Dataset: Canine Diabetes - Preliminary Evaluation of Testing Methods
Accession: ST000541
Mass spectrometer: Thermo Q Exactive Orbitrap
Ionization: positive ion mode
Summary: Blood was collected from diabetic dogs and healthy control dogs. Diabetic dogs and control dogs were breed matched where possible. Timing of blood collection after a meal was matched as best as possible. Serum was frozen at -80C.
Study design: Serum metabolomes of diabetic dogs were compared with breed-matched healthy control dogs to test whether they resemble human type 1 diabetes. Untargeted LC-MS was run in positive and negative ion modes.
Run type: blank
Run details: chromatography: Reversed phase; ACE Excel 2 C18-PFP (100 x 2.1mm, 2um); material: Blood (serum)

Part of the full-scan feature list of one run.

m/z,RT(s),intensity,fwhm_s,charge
142.918,47,2.1e5,4,-
134.081,47,1.9e5,2,-
160.929,47,1.7e5,4,-
132.889,47,1.5e5,3,-
173.916,47,1.3e5,3,-
150.900,47,1.2e5,3,-
90.091,47,1.2e5,2,-
190.848,47,1.1e5,3,-
175.913,47,1.0e5,3,-
134.886,47,9.6e4,3,-
192.845,47,9.3e4,3,-
104.071,48,1.8e5,6,-
113.035,48,1.5e5,2,-
145.945,48,1.2e5,3,-
100.076,48,1.0e5,22,-
170.958,48,9.9e4,5,-
134.117,48,2.7e5,2,-
133.927,48,1.4e5,9,-
168.960,48,1.2e5,3,-
159.051,48,1.5e5,2,-
166.943,48,9.6e4,3,-
113.032,48,1.3e5,2,-
289.938,48,8.7e4,7,-
131.930,49,4.6e5,9,-
88.076,49,3.6e5,51,-
151.937,49,1.9e5,8,-
149.940,49,6.3e5,9,-
108.914,49,1.2e5,10,-
126.924,49,1.2e5,10,-
115.087,49,4.1e5,2,-
82.026,49,2.1e5,24,-
111.055,49,1.7e5,3,-
129.066,49,1.1e5,5,-
129.102,50,2.9e5,2,-
190.002,50,9.7e4,299,-
115.050,51,9.7e4,309,-
142.962,51,1.0e5,4,-
85.028,51,2.3e5,14,-
365.105,52,6.6e5,2,1
360.149,52,5.0e5,3,1
